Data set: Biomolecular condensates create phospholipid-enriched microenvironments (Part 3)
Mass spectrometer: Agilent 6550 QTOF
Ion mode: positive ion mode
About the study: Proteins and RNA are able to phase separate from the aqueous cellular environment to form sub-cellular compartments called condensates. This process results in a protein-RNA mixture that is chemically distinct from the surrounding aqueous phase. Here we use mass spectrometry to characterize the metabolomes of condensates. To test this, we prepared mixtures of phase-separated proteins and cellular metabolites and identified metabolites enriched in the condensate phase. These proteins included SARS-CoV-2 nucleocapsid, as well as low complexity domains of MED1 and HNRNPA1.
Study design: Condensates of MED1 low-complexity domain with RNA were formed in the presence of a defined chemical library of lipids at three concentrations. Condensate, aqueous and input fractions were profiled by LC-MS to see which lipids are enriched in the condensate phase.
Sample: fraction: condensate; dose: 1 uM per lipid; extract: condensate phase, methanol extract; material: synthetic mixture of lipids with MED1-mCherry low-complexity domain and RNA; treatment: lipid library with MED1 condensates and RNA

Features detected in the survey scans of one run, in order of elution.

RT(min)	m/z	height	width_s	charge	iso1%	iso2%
24.98	327.205	1.4e4	19	-	-	-
25.23	219.101	7.9e3	4	-	-	-
25.28	239.125	1.1e4	29	-	-	-
25.32	297.222	6.0e3	13	-	-	-
25.35	173.089	6.8e3	16	-	-	-
25.36	255.156	1.2e4	62	-	-	-
25.36	275.162	5.8e3	32	-	-	-
25.38	317.082	1.9e4	69	-	-	-
25.38	227.127	6.3e3	7	-	-	-
25.40	224.126	2.1e4	46	-	-	-
25.40	269.208	6.1e3	18	-	-	-
25.40	195.172	5.7e3	36	-	-	-
25.41	220.139	1.2e4	42	-	-	-
25.41	193.120	7.7e3	45	-	-	-
25.41	228.230	7.3e3	20	-	-	-
25.43	253.175	6.6e3	28	-	-	-
25.43	332.101	5.2e3	20	-	-	-
25.45	344.112	3.0e4	56	-	-	-
25.45	195.135	8.2e3	32	-	-	-
25.45	301.140	7.8e3	31	-	-	-
25.45	219.101	7.1e3	7	-	-	-
25.45	167.104	5.5e3	16	-	-	-
25.46	247.203	6.4e3	44	-	-	-
25.46	249.144	6.4e3	25	-	-	-
25.46	233.152	4.6e3	16	-	-	-
25.50	229.086	6.0e3	15	-	-	-
25.50	342.195	5.3e3	15	-	-	-
25.50	280.194	4.9e3	16	-	-	-
25.51	256.189	5.0e3	12	-	-	-
25.51	274.220	4.8e3	10	-	-	-
25.51	280.254	4.6e3	6	-	-	-
25.53	347.181	3.8e4	47	-	-	-
25.53	204.111	2.0e4	77	-	-	-
25.53	291.227	8.2e3	21	-	-	-
25.53	327.077	4.8e3	31	-	-	-
25.55	227.157	1.3e4	68	-	-	-
25.55	313.194	1.3e4	54	-	-	-
25.55	275.235	7.4e3	35	-	-	-
25.55	265.211	6.7e3	27	-	-	-
25.55	281.246	6.6e3	23	-	-	-
25.55	109.063	5.7e3	28	-	-	-
25.55	143.106	4.8e3	11	-	-	-
25.55	301.171	4.7e3	16	-	-	-
25.55	298.201	4.7e3	18	-	-	-
25.55	211.203	4.4e3	10	-	-	-
25.55	274.198	4.3e3	21	-	-	-
25.55	207.100	4.1e3	16	-	-	-
25.56	261.241	9.5e3	23	-	-	-
25.56	287.234	9.2e3	46	-	-	-
25.56	177.054	3.5e3	8	-	-	-
25.58	327.210	1.7e4	73	-	-	-
25.58	273.218	1.6e4	49	-	-	-
25.58	259.198	1.4e4	34	-	-	-
25.58	227.198	1.2e4	56	-	-	-
25.58	239.126	1.2e4	23	-	-	-
25.58	205.156	9.3e3	35	-	-	-
25.58	247.224	8.5e3	51	-	-	-
25.58	334.169	8.1e3	31	-	-	-
25.58	227.126	6.9e3	28	-	-	-
25.58	64.013	6.3e3	34	-	-	-
25.58	313.142	6.3e3	23	-	-	-
25.58	297.217	5.7e3	8	-	-	-
25.58	273.180	5.4e3	28	-	-	-
25.58	270.171	5.0e3	13	-	-	-
25.58	267.265	5.0e3	5	-	-	-
25.58	241.176	4.7e3	18	-	-	-
25.58	210.154	3.9e3	9	-	-	-
25.58	271.224	3.2e3	8	-	-	-
25.60	280.161	9.6e3	36	-	-	-
25.60	199.167	8.8e3	24	-	-	-
25.60	155.030	7.1e3	22	-	-	-
25.60	317.171	6.9e3	29	-	-	-
25.60	239.196	6.8e3	32	-	-	-
25.60	281.208	6.8e3	34	-	-	-
25.60	104.990	6.3e3	22	-	-	-
25.60	257.073	5.2e3	28	-	-	-
25.60	421.335	4.3e3	26	-	-	-
25.61	348.185	8.2e3	34	-	-	-
25.61	340.212	7.5e3	34	-	-	-
25.61	250.186	4.4e3	10	-	-	-
25.61	197.115	4.0e3	15	-	-	-
25.61	280.257	3.8e3	5	-	-	-
25.61	169.117	3.7e3	7	-	-	-
25.61	256.232	3.6e3	24	-	-	-
25.63	331.186	1.5e4	49	-	-	-
25.63	219.101	6.4e3	22	-	-	-
25.63	211.095	5.7e3	32	-	-	-
25.63	278.259	4.7e3	13	-	-	-
25.63	232.153	4.7e3	28	-	-	-
25.63	367.990	4.4e3	19	-	-	-
25.63	217.157	3.8e3	8	-	-	-
25.63	243.191	3.6e3	8	-	-	-
25.63	139.073	3.2e3	15	-	-	-
25.63	125.094	2.7e3	9	-	-	-
25.65	209.078	1.7e4	53	-	-	-
25.65	137.095	4.4e3	25	-	-	-
25.65	190.106	4.0e3	23	-	-	-
25.65	244.189	4.0e3	27	-	-	-
25.65	91.052	3.4e3	12	-	-	-
25.65	363.173	2.9e3	5	-	-	-
25.66	309.283	5.4e3	23	-	-	-
25.66	121.060	4.5e3	16	-	-	-
25.66	105.032	4.2e3	29	-	-	-
25.66	231.169	4.2e3	8	-	-	-
25.66	256.158	3.7e3	22	-	-	-
25.66	345.202	3.0e3	8	-	-	-
25.66	357.235	3.0e3	4	-	-	-
25.66	317.204	2.7e3	15	-	-	-
25.68	344.220	5.9e3	11	-	-	-
25.68	386.256	5.2e3	18	-	-	-
25.68	271.196	4.8e3	19	-	-	-
25.68	133.048	4.6e3	26	-	-	-
25.68	354.281	3.3e3	13	-	-	-
25.70	351.076	1.4e4	34	-	-	-
25.70	250.223	3.9e3	24	-	-	-
25.70	331.219	3.7e3	6	-	-	-
25.71	368.226	5.9e3	37	-	-	-
25.71	255.192	4.6e3	24	-	-	-
25.71	199.129	2.9e3	6	-	-	-
25.71	323.293	2.6e3	7	-	-	-
25.71	159.067	2.4e3	8	-	-	-
25.73	629.152	9.0e3	26	1	28	-
25.73	359.042	5.0e3	16	-	-	-
25.73	251.129	4.5e3	7	-	-	-
25.73	258.239	2.8e3	6	-	-	-
25.75	337.060	1.4e4	29	1	16	-
25.75	210.120	4.4e3	17	-	-	-
25.75	651.134	3.4e3	11	-	-	-
25.75	187.129	2.8e3	7	-	-	-
25.75	135.115	2.3e3	10	-	-	-
25.75	363.251	1.9e3	4	-	-	-
25.76	372.253	6.8e3	41	-	-	-
25.76	715.488	5.7e3	36	1	45	-
25.76	231.172	4.6e3	16	-	-	-
25.76	274.221	3.4e3	9	-	-	-
25.76	258.203	2.8e3	10	-	-	-
25.76	231.137	2.7e3	7	-	-	-
25.76	241.106	2.0e3	11	-	-	-
25.78	263.103	5.4e3	6	-	-	-
25.78	268.164	3.4e3	5	-	-	-
25.78	246.167	2.3e3	8	-	-	-
25.80	643.167	7.2e3	22	-	-	-
25.80	211.099	5.4e3	9	-	-	-
25.80	354.245	4.7e3	11	-	-	-
25.80	747.478	3.8e3	23	-	-	-
25.80	665.149	3.0e3	13	-	-	-
25.80	290.254	2.6e3	8	-	-	-
25.80	359.223	2.4e3	14	-	-	-
25.80	169.158	2.1e3	6	-	-	-
25.80	289.145	2.1e3	6	-	-	-
25.81	227.161	1.0e4	17	-	-	-
25.81	368.260	4.2e3	26	-	-	-
25.81	425.300	4.2e3	19	-	-	-
25.81	375.017	2.8e3	11	-	-	-
25.81	260.206	2.5e3	8	-	-	-
25.81	111.043	2.5e3	16	-	-	-
25.81	156.073	2.4e3	6	-	-	-
25.83	340.216	6.0e3	11	-	-	-
25.83	667.108	5.4e3	14	-	-	-
25.83	173.116	3.8e3	19	-	-	-
25.83	250.112	3.7e3	7	-	-	-
25.83	125.102	3.2e3	10	-	-	-
25.83	339.296	2.2e3	7	-	-	-
25.84	247.093	3.8e3	18	-	-	-
25.84	228.202	3.1e3	15	-	-	-
25.84	373.178	2.9e3	11	-	-	-
25.84	258.242	2.7e3	11	-	-	-
25.84	657.183	2.4e3	7	-	-	-
25.84	151.111	2.2e3	12	-	-	-
25.86	117.112	1.2e4	17	-	-	-
25.86	357.202	4.2e3	22	-	-	-
25.86	275.167	4.2e3	12	-	-	-
25.86	157.085	3.9e3	13	-	-	-
25.86	401.261	3.8e3	22	-	-	-
25.86	247.096	3.7e3	10	-	-	-
25.86	243.195	3.1e3	14	-	-	-
25.86	73.075	2.9e3	11	-	-	-
25.86	357.127	2.7e3	14	-	-	-
25.86	323.298	2.4e3	11	-	-	-
25.86	151.117	2.4e3	11	-	-	-
25.88	313.245	5.3e3	19	-	-	-
25.88	681.122	4.5e3	13	-	-	-
25.88	322.292	4.3e3	21	-	-	-
25.88	251.126	4.3e3	4	-	-	-
25.88	646.129	3.1e3	7	-	-	-
25.89	367.051	9.8e3	19	-	-	-
25.89	337.309	2.4e3	12	-	-	-
25.89	317.247	2.2e3	10	-	-	-
25.91	353.035	1.3e4	18	-	-	-
25.91	462.115	5.3e3	15	-	-	-
25.91	400.253	4.7e3	34	-	-	-
25.91	371.317	2.8e3	15	-	-	-
25.93	313.276	3.2e3	10	-	-	-
25.93	295.262	3.2e3	17	-	-	-
25.93	42.032	3.1e3	21	-	-	-
25.93	107.068	2.6e3	9	-	-	-
25.93	242.217	2.4e3	15	-	-	-
25.94	379.181	3.9e4	22	1	20	-
25.94	199.168	8.8e3	16	-	-	-
25.94	313.198	8.6e3	13	-	-	-
